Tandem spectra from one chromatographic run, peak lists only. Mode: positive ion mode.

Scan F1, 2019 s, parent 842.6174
Peak m/z  Abundance
-------------------
101.0607  626
272.1637  596
302.7705  555
314.7295  605
351.2308  535
369.3729  626
370.8025  565
389.2404  545
457.8797  555
564.3814  928
621.4216  999
679.4988  565
680.4484  616
682.6252  979

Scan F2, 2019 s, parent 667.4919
Peak m/z  Abundance
-------------------
117.0916  939
282.2701  974
301.2519  796
302.2022  770
369.2527  753
389.2522  939
407.3043  948
429.2754  753
465.3645  796
505.3371  957
562.3694  804
634.5716  745
653.4903  999
665.5249  991

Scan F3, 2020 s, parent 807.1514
Peak m/z  Abundance
-------------------
117.0827  270
270.7089  379
283.2896  458
291.2125  366
324.7884  262
325.2992  258
341.3398  999
342.3341  833
353.1967  221
354.2289  337
369.3640  483
399.3736  262
400.3910  283
457.4028  308

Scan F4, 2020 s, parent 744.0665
Peak m/z  Abundance
-------------------
117.0903  480
133.0828  302
311.2909  296
313.3075  407
341.3365  932
357.3372  312
369.3764  337
389.2703  261
411.3605  420
429.2730  261
506.3377  264
727.5449  999
728.5287  544
741.5963  302

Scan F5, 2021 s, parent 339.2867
Peak m/z  Abundance
-------------------
126.0824  7
149.1389  7
231.7924  8
277.1760  9
285.2345  6
291.9905  8
337.2483  18
337.6574  7
339.2868  999

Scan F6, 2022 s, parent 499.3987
Peak m/z  Abundance
-------------------
109.0965  38
112.0798  24
283.1590  34
307.2514  24
337.3719  25
338.2167  23
345.2146  21
437.4189  30
484.3901  23
496.4818  31
497.0630  22
497.2322  47
497.4017  148
499.3965  999

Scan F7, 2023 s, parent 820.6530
Peak m/z  Abundance
-------------------
258.8291  195
283.2872  182
291.2226  239
296.7079  182
304.2584  201
311.3283  326
312.3158  179
324.2161  284
341.3287  329
369.3707  639
370.3768  999
400.3722  188
427.4241  431
787.5634  188

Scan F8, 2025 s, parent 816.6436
Peak m/z  Abundance
-------------------
292.2454  77
301.2794  94
307.2267  72
309.1798  72
364.7638  71
369.3711  297
401.2917  74
427.4091  110
495.3780  72
562.4304  73
795.5282  79
800.6134  78
801.5627  134
816.6357  999

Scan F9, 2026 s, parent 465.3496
Peak m/z  Abundance
-------------------
283.1657  132
299.0236  53
299.2926  97
302.1509  54
341.2601  76
356.1071  60
361.3250  96
385.2958  92
439.1225  61
451.3384  77
460.1696  78
462.3714  60
463.3022  172
465.3502  999

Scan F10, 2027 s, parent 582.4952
Peak m/z  Abundance
-------------------
299.2949  33
301.2721  520
302.2821  123
303.2227  24
319.2870  56
359.3097  202
360.3135  27
371.2275  27
377.3212  22
417.3570  27
565.4611  34
579.6475  82
580.5979  30
582.4937  999

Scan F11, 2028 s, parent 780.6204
Peak m/z  Abundance
-------------------
104.1011  57
255.2305  146
304.2302  56
312.3210  103
313.7506  64
327.7648  52
328.2761  68
357.7782  58
453.8355  51
477.3004  54
516.3356  52
563.8105  66
764.6007  63
780.6144  999

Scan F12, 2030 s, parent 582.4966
Peak m/z  Abundance
-------------------
111.1156  29
257.2439  14
301.2721  581
302.2724  133
319.2814  23
359.3166  122
360.3230  15
377.3227  18
417.3548  27
435.3610  13
582.4913  999

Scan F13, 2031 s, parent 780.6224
Peak m/z  Abundance
-------------------
255.2319  200
256.2291  55
257.2357  19
265.2453  18
271.1773  20
320.7472  19
321.2578  19
327.2556  20
341.3391  25
343.2595  24
486.3238  19
499.3678  20
764.5708  30
780.6147  999

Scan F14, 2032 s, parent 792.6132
Peak m/z  Abundance
-------------------
117.0955  73
130.1570  999
131.1643  100
132.1681  65
311.3296  88
331.2209  42
341.3236  126
369.3675  55
370.7947  41
373.2583  82
399.3734  45
457.0372  42
656.4811  53
792.6035  164

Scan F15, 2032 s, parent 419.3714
Peak m/z  Abundance
-------------------
100.9497  55
103.0695  67
117.0580  80
277.2338  80
295.2456  48
301.1331  63
317.3001  63
341.2645  999
341.4039  42
342.7885  40
366.2877  80
375.2886  55
377.2983  67
417.4257  59

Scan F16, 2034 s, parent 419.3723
Peak m/z  Abundance
-------------------
273.2091  199
277.2225  120
278.2115  139
312.0665  148
318.2797  180
339.7737  111
341.2699  999
347.7314  102
371.2058  171
399.3279  162
403.3366  287
404.2652  97
404.6847  102
417.4305  171

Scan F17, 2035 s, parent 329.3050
Peak m/z  Abundance
-------------------
197.0084  127
230.8714  281
241.9844  520
293.9354  422
298.2635  492
314.8170  239
327.2433  549
327.3703  999

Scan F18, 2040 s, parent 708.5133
Peak m/z  Abundance
-------------------
327.0761  53
383.1352  169
384.1505  57
439.2007  349
439.3550  38
440.2101  176
495.2608  358
496.2656  175
607.3860  193
608.3903  115
663.4483  999
664.4514  447
665.4524  83
708.5095  216

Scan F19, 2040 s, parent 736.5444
Peak m/z  Abundance
-------------------
117.0874  134
297.2612  202
307.2529  188
311.3314  162
314.2417  195
342.7621  183
431.3069  153
439.2029  158
495.2604  148
563.3599  164
663.4418  365
664.4661  233
734.5835  236
736.5386  999

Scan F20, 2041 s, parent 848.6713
Peak m/z  Abundance
-------------------
117.0835  758
281.2097  827
311.3234  792
359.3974  775
359.7341  999
425.3192  689
427.3094  982
429.0898  620
474.1204  706
573.4144  620
624.3740  879
659.5728  706
695.4501  637
779.0534  655

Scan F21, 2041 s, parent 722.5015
Peak m/z  Abundance
-------------------
327.0674  91
383.1453  179
439.1984  463
440.2084  169
495.2592  259
496.2664  126
607.3806  190
608.3923  89
663.4484  999
664.4583  442
665.4568  107
685.4330  867
719.6237  339
720.6331  338

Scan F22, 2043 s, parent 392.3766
Peak m/z  Abundance
-------------------
89.0544   294
115.0062  390
122.0374  274
125.1540  280
133.9698  68
144.0769  315
285.2725  999
304.1356  192
312.1966  226
343.3237  370
346.6762  178
353.1849  137
374.9110  150
375.3274  622

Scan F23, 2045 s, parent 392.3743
Peak m/z  Abundance
-------------------
98.1052   224
128.1366  89
129.0832  290
131.1020  355
265.0529  168
270.2104  238
272.1421  112
285.2761  901
286.3248  163
303.2974  252
318.3186  126
343.3187  999
344.2997  159
375.3415  752

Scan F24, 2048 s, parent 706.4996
Peak m/z  Abundance
-------------------
327.0746  35
383.1418  200
384.1459  90
439.2010  571
440.2053  131
495.2619  516
496.2696  112
551.3343  37
607.3890  166
608.3912  65
663.4509  999
664.4555  535
665.4609  114
706.4909  36

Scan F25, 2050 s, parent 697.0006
Peak m/z  Abundance
-------------------
309.2802  187
310.2681  139
311.3061  182
313.1927  178
330.1975  175
389.2507  159
439.1975  221
523.3826  137
563.3810  199
663.4455  255
677.4169  137
693.6031  180
693.7989  151
694.6093  999

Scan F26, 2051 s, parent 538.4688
Peak m/z  Abundance
-------------------
130.9888  30
131.1014  32
257.2400  51
275.2562  26
296.3187  27
315.2891  853
316.2896  218
328.2045  27
333.2828  64
373.3350  97
374.3218  26
489.7944  35
536.6131  108
538.4653  999

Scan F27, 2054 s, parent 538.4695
Peak m/z  Abundance
-------------------
131.1044  67
257.2469  58
275.2581  20
315.2879  925
316.2957  187
317.3060  39
327.1990  23
333.3055  25
373.3274  133
374.3320  42
431.3798  23
521.4344  47
536.6064  82
538.4658  999

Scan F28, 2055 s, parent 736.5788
Peak m/z  Abundance
-------------------
255.2391  140
256.2365  79
311.3232  51
313.7364  79
316.2281  31
369.3741  73
439.1983  67
495.2670  59
663.4544  101
664.4501  66
721.5626  39
733.5487  408
734.5442  508
736.5857  999

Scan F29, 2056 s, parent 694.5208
Peak m/z  Abundance
-------------------
115.0810  999
116.0762  620
117.0985  512
273.1775  405
291.2199  413
291.7221  383
309.2752  732
361.3179  409
389.2574  461
445.2857  422
447.2948  474
448.2894  426
563.3659  701
621.4241  430

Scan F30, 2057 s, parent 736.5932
Peak m/z  Abundance
-------------------
255.2350  168
256.2263  31
297.2784  47
311.3212  21
343.7467  23
369.3700  50
439.2083  32
487.3277  24
495.2630  27
663.4486  79
664.4470  80
733.5485  232
734.5488  376
736.5859  999

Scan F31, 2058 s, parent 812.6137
Peak m/z  Abundance
-------------------
287.6956  464
311.3406  331
317.1967  402
317.7283  270
331.7211  237
342.3516  223
369.3967  369
385.3554  317
396.8426  223
427.4134  251
446.3666  237
485.4420  279
663.4556  279
812.6069  999

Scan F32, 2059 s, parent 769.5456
Peak m/z  Abundance
-------------------
102.1264  388
110.0569  999
302.2688  315
308.2511  327
313.7395  376
315.2873  289
341.3431  847
343.3650  292
381.3666  361
385.3638  289
421.8168  311
655.3594  292
755.5898  369
767.5374  369

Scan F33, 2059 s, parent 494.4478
Peak m/z  Abundance
-------------------
95.0890   139
113.1257  150
283.2205  265
285.2815  248
288.8246  146
299.2948  934
309.2228  153
366.3313  214
388.9177  143
426.7953  160
475.2831  302
477.4104  693
478.4202  167
492.4373  999

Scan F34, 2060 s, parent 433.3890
Peak m/z  Abundance
-------------------
105.0745  609
120.0831  687
131.0489  547
133.1006  531
157.0979  515
262.1168  422
269.2431  515
276.1382  609
295.2269  656
318.1783  578
392.3138  999
418.4916  656
419.4648  547
431.2849  890

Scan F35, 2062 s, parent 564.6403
Peak m/z  Abundance
-------------------
102.1272  13
130.1543  17
297.1845  11
298.3492  49
312.3589  87
315.2765  29
385.2837  12
463.3867  14
503.3013  12
519.4146  12
561.5072  20
562.4007  35
562.5168  43
564.6429  999

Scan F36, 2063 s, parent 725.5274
Peak m/z  Abundance
-------------------
133.0814  93
283.2554  98
301.2810  121
311.2983  83
383.1349  65
439.2015  153
447.3632  64
663.4491  139
664.4562  198
665.4501  104
685.4307  999
686.4355  253
711.5627  65
722.6544  72

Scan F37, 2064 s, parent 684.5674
Peak m/z  Abundance
-------------------
301.2769  93
383.1357  53
384.1463  50
429.0858  109
431.0832  42
439.2030  54
440.2010  85
608.3867  123
664.4496  205
665.4543  198
666.4572  53
667.5474  71
668.5307  47
684.5583  999

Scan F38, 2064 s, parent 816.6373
Peak m/z  Abundance
-------------------
133.0805  189
278.2053  152
291.2013  115
298.7367  118
324.1742  120
369.3691  279
427.3985  272
447.8009  159
485.4566  159
564.4814  127
590.6185  132
722.5233  118
812.1539  159
816.6415  999

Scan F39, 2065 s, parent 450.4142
Peak m/z  Abundance
-------------------
99.1139   316
109.0342  120
117.0872  378
125.1290  136
127.1538  120
269.2912  136
298.2701  112
299.2928  999
300.2909  427
357.3336  419
371.1628  169
433.3914  972
434.3934  245
448.4008  316

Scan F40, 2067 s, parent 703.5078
Peak m/z  Abundance
-------------------
133.0824  226
317.7071  136
341.3343  232
383.1467  184
385.3632  299
495.2654  396
504.3114  136
607.3835  145
663.4494  999
664.4450  222
695.0094  176
700.5308  143
701.5386  214
703.4990  334

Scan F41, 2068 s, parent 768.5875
Peak m/z  Abundance
-------------------
95.0828   100
102.1225  217
291.2081  62
311.3151  63
313.3002  68
329.2976  58
341.3383  69
353.2165  72
371.2221  57
755.6032  79
766.4881  93
766.6057  85
767.0373  60
768.5820  999

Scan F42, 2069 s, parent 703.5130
Peak m/z  Abundance
-------------------
133.0887  552
341.3406  925
355.7994  506
377.7894  422
385.3682  679
397.2464  361
439.2006  653
495.2673  643
663.4405  999
664.4429  488
684.5474  404
694.9968  493
701.5377  722
703.5157  989

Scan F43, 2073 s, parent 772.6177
Peak m/z  Abundance
-------------------
127.1417  15
269.7071  13
285.2882  45
290.2314  12
291.8536  15
327.2149  16
341.3241  21
356.8016  13
411.2715  16
503.2879  13
523.4122  14
744.2996  14
765.8375  24
772.6102  999

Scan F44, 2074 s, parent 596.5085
Peak m/z  Abundance
-------------------
117.0870  238
271.2708  264
310.3226  241
327.1952  241
329.3003  999
330.3100  836
385.3017  423
415.2535  449
512.3992  293
579.4873  646
581.4828  256
594.4126  264
594.5751  286
596.5083  765

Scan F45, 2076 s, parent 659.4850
Peak m/z  Abundance
-------------------
133.0829  900
309.1982  959
310.2002  408
341.3495  999
353.2138  759
356.2897  516
385.3623  915
415.2452  404
473.3904  412
524.8333  496
525.3195  484
651.4698  472
656.5301  480
657.5202  452

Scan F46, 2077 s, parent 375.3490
Peak m/z  Abundance
-------------------
91.0481   52
108.9790  29
110.0602  999
111.0570  118
137.0988  29
213.1281  27
289.0906  47
290.2404  20
318.1203  52
328.3088  37
351.2043  39
373.1726  103

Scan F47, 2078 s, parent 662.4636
Peak m/z  Abundance
-------------------
89.0531   387
283.1738  322
311.2725  327
325.2747  331
333.1896  490
341.3284  999
347.2798  336
371.2359  443
385.3661  537
393.2010  485
441.2720  500
495.2542  457
657.3464  327
660.4948  490

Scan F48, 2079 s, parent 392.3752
Peak m/z  Abundance
-------------------
98.0622   73
108.0479  94
113.1273  73
117.0904  373
126.0555  82
127.1437  86
131.1057  243
133.0959  75
228.2582  90
285.2770  999
286.2618  98
375.3519  450
390.2809  105
390.3945  132

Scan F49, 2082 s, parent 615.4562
Peak m/z  Abundance
-------------------
133.0833  164
265.1645  206
327.2021  170
341.3410  344
353.2087  283
377.2086  220
385.3578  395
397.2422  248
419.2303  153
565.3582  157
612.5330  214
613.3253  317
613.5239  199
615.4553  999

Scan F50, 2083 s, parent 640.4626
Peak m/z  Abundance
-------------------
133.0866  289
301.2703  876
314.2402  365
341.3350  496
355.0662  999
371.0986  446
385.3644  286
429.3109  617
430.3213  416
503.3090  274
561.3949  438
623.5074  484
624.5138  305
638.5131  460

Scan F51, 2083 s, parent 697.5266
Peak m/z  Abundance
-------------------
272.1922  46
302.2043  24
302.7117  25
311.3100  39
349.2536  33
389.2557  53
447.2888  72
505.3277  50
563.3716  50
681.5110  40
683.5319  45
694.6237  78
695.5867  61
697.5234  999

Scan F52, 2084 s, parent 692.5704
Peak m/z  Abundance
-------------------
115.0841  81
255.2332  406
291.2141  64
328.7571  77
341.3371  127
349.2711  66
379.3285  98
399.3836  73
407.2912  68
481.4129  62
675.5820  69
689.5193  268
690.5209  379
692.5636  999

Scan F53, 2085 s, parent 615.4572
Peak m/z  Abundance
-------------------
109.0970  410
133.0812  415
283.2589  671
309.1976  348
341.3381  773
342.3322  289
385.3690  999
397.2440  295
415.2488  397
485.2866  325
557.4213  256
596.4858  274
609.3821  256
613.4315  274

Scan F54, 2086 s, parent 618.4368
Peak m/z  Abundance
-------------------
309.1759  289
336.2650  274
341.3413  762
342.3435  274
349.1807  375
377.2158  300
385.3571  393
421.2489  289
499.3569  335
569.3057  237
609.4081  254
615.4316  500
616.4493  999
616.5920  326

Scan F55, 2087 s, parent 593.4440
Peak m/z  Abundance
-------------------
297.3058  539
309.1964  495
342.3648  455
381.3698  419
385.3380  620
397.2503  518
421.2286  415
450.2677  455
495.3993  843
496.3984  446
512.4139  571
517.3721  687
579.4849  999
591.4607  602

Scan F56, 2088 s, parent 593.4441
Peak m/z  Abundance
-------------------
117.0878  572
133.0834  590
274.1876  333
341.3399  770
353.2181  410
385.3444  369
397.2260  472
450.2643  391
495.3926  630
512.4184  490
517.3629  999
590.4485  400
590.6818  356
591.3875  423

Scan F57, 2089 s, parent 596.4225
Peak m/z  Abundance
-------------------
265.1590  114
277.1109  85
283.1798  115
341.3448  114
378.2215  95
385.3124  88
473.3457  100
517.3706  999
518.3629  274
519.3898  101
579.4827  119
581.4420  102
593.5116  86
594.4631  111

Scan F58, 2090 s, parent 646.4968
Peak m/z  Abundance
-------------------
102.1264  38
311.3183  21
355.2817  24
357.0794  25
459.2648  19
464.2875  18
465.3149  27
608.4192  36
627.4671  35
632.4315  19
643.5753  35
644.4966  64
644.9438  30
646.4952  999

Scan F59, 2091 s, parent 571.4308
Peak m/z  Abundance
-------------------
117.0947  534
133.0831  999
297.3129  417
327.2001  793
333.1756  376
341.3260  548
353.2039  711
357.2111  445
371.2361  506
377.3138  383
489.3155  684
556.4236  397
568.4669  705
569.4023  793

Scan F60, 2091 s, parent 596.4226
Peak m/z  Abundance
-------------------
133.0816  68
177.1021  66
264.1926  73
276.1613  64
327.1999  129
386.3774  86
421.2473  121
517.3718  999
518.3710  202
519.3917  77
579.4775  111
580.4805  82
594.4805  111
594.6122  68

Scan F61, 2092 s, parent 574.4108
Peak m/z  Abundance
-------------------
133.0823  710
257.1640  369
259.0847  413
276.1599  355
294.7090  362
295.6866  362
377.2061  999
385.3679  485
410.4043  355
420.1641  435
465.2652  485
563.4097  456
569.3197  630
571.4012  825

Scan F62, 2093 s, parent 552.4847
Peak m/z  Abundance
-------------------
102.1302  23
283.1641  25
285.2725  52
298.3459  197
299.3456  24
343.3148  57
469.3809  21
473.3422  192
474.3379  40
535.4476  38
550.6259  999

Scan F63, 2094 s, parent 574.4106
Peak m/z  Abundance
-------------------
254.1472  871
265.1581  513
309.1810  660
334.1824  742
341.3511  696
377.2067  706
385.3586  651
386.3575  715
419.2154  550
421.2242  513
496.4102  632
569.3048  907
571.4041  770
572.5046  999

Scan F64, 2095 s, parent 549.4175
Peak m/z  Abundance
-------------------
133.0861  200
277.1903  129
283.1815  183
285.2726  122
298.3459  999
299.3540  234
341.3276  121
377.2293  145
442.2797  147
451.3606  738
473.3413  155
535.4617  178
547.3730  166
547.5018  250

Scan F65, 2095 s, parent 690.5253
Peak m/z  Abundance
-------------------
101.0630  28
102.1296  32
107.0800  27
115.0802  43
280.2044  25
283.2885  38
341.3285  30
342.3430  23
380.3094  41
387.2311  27
389.2753  25
400.3886  24
688.6157  46
690.5176  999

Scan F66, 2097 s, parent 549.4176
Peak m/z  Abundance
-------------------
133.0881  210
283.1763  252
298.3459  999
299.3443  311
309.1831  151
343.3218  206
362.2187  129
451.3679  675
452.3677  522
473.3427  206
525.2889  153
535.4565  239
547.3495  198
547.5748  148

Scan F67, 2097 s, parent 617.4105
Peak m/z  Abundance
-------------------
130.1564  36
262.0847  37
263.0966  22
276.1065  26
301.0536  25
369.2360  22
374.2132  39
375.2067  37
489.2750  17
505.2836  28
601.3906  21
614.4835  21
615.4601  36
617.4075  999

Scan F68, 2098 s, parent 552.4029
Peak m/z  Abundance
-------------------
133.0825  21
298.3456  100
333.1888  24
341.3401  23
377.2019  20
429.3199  27
473.3485  205
474.3401  38
550.4589  28
550.6249  999

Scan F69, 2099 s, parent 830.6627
Peak m/z  Abundance
-------------------
101.0575  999
287.2516  485
299.3017  485
320.7374  900
350.7691  495
367.7573  593
380.2906  613
388.7864  831
429.9644  514
438.3176  524
450.1882  534
498.3378  613
534.4353  643
815.5971  564

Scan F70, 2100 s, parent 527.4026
Peak m/z  Abundance
-------------------
97.0602   386
133.0902  331
283.1665  482
301.3456  324
327.2242  778
328.1978  730
342.3385  365
353.2199  345
380.3695  427
419.2249  317
524.6075  455
525.2951  682
525.5065  999
527.4084  717

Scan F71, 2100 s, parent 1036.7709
Peak m/z  Abundance
-------------------
133.0834  105
317.1879  38
353.2317  36
367.2758  28
372.2480  37
433.2680  46
443.3031  26
473.3903  27
569.2769  36
865.6851  33
1007.9935 24
1019.7419 37
1020.7470 31
1036.7723 999

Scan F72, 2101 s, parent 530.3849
Peak m/z  Abundance
-------------------
130.1611  816
133.0886  408
303.1860  425
311.2025  533
317.1456  399
328.1956  658
377.2187  399
481.2540  616
505.3248  591
511.3729  491
525.2958  549
526.2817  483
527.4786  408
528.4619  999

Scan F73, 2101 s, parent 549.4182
Peak m/z  Abundance
-------------------
89.0543   136
285.2785  129
296.3325  136
298.3452  999
299.3561  144
327.1987  136
377.2169  148
451.3584  843
452.3712  292
459.2916  161
468.3972  148
473.3434  210
535.4393  133
547.3640  191

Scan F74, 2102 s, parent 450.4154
Peak m/z  Abundance
-------------------
107.0826  46
111.1115  61
125.1384  37
131.1027  192
269.2436  149
285.2753  813
286.2838  160
301.2646  66
303.3057  65
343.3142  999
344.3221  212
401.3546  119
433.3853  136
448.3281  37

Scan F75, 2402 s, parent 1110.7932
Peak m/z  Abundance
-------------------
158.9631  78
294.9344  47
430.9135  999
431.9116  67
432.9179  23
471.9348  22
566.8892  271
567.8897  50
702.8599  241
703.8709  34
838.8378  452
839.8327  49
840.8284  20
974.8060  64

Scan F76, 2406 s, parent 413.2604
Peak m/z  Abundance
-------------------
247.0358  61
273.0479  792
282.8946  73
301.1390  999
304.1303  402
331.1446  560
359.2474  268
371.1604  646
381.1875  122
381.9462  353
409.2702  414
411.1085  97

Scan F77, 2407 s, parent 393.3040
Peak m/z  Abundance
-------------------
121.0261  569
149.0236  746
281.1661  607
281.2514  430
301.1398  999
310.2038  367
317.1300  417
333.2794  354
340.9449  771
352.1927  392
365.3972  493
374.1620  455
374.8187  443
391.2944  784

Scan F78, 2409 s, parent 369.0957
Peak m/z  Abundance
-------------------
101.0504  884
105.0660  474
110.0878  436
134.0678  576
135.0912  448
145.0710  641
147.0651  436
263.1574  563
266.9007  551
329.2066  999
330.1628  423
334.1915  525
367.1133  756
367.2986  615

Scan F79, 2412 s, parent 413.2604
Peak m/z  Abundance
-------------------
135.0639  202
275.0549  122
295.2179  146
299.0130  118
300.9818  125
310.1535  129
319.1117  146
325.3408  139
371.1599  150
372.1573  285
390.0290  111
411.2055  108
411.4268  195
413.2570  999

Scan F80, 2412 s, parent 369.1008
Peak m/z  Abundance
-------------------
102.0807  454
115.0338  484
144.9925  272
272.1422  474
291.2475  293
302.9864  282
316.2577  403
326.3089  434
327.2097  393
329.1797  999
344.9917  373
353.2333  353
367.0099  323
367.3415  464

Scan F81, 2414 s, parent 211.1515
Peak m/z  Abundance
-------------------
91.0517   123
97.0689   103
98.0562   726
99.0688   96
110.0547  159
114.0877  338
115.0524  999
127.0859  121
129.0609  97
137.0674  133
140.0504  215
141.0477  86
183.1479  105
191.1053  92

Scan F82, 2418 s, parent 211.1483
Peak m/z  Abundance
-------------------
86.0890   74
91.0531   70
98.0560   498
98.9783   171
99.0571   74
101.0389  77
103.0680  70
108.0426  132
109.0798  120
115.0530  999
116.0530  159
140.0524  101
141.0553  127
142.0554  79

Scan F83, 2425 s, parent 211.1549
Peak m/z  Abundance
-------------------
94.0475   135
98.0536   999
99.0873   145
100.0696  112
106.0604  112
114.0937  255
115.0583  719
116.0510  200
126.0468  129
140.0455  428
153.0634  126
165.0568  165
168.0621  118
169.0738  137

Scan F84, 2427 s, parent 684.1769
Peak m/z  Abundance
-------------------
285.0085  52
299.0632  125
341.0127  60
342.9856  82
355.0665  278
356.0689  114
357.0722  111
359.0274  276
360.0336  72
419.0005  43
429.0858  999
430.0875  384
431.0836  217
432.0824  90

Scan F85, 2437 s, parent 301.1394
Peak m/z  Abundance
-------------------
66.0850   584
97.0934   603
105.0631  999
109.0539  452
123.0787  641
131.0834  980
131.9664  697
141.1393  849
265.2141  377
270.0814  641
272.7418  207
299.1007  697

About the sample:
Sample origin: Bacteria (unidentified marine isolate)
MS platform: micrOTOF-Q II
Preparation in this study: Cultures in A1 liquid medium extracted with ethyl acetate; reverse phase C18 LC-MS on micrOTOF-Q II, electrospray positive mode.
Method: C18 reverse phase, ESI positive, micrOTOF-Q II
Extract: ethyl acetate
Medium: A1 liquid medium
Insecticidal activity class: C
Material: bacterial culture extract
Project: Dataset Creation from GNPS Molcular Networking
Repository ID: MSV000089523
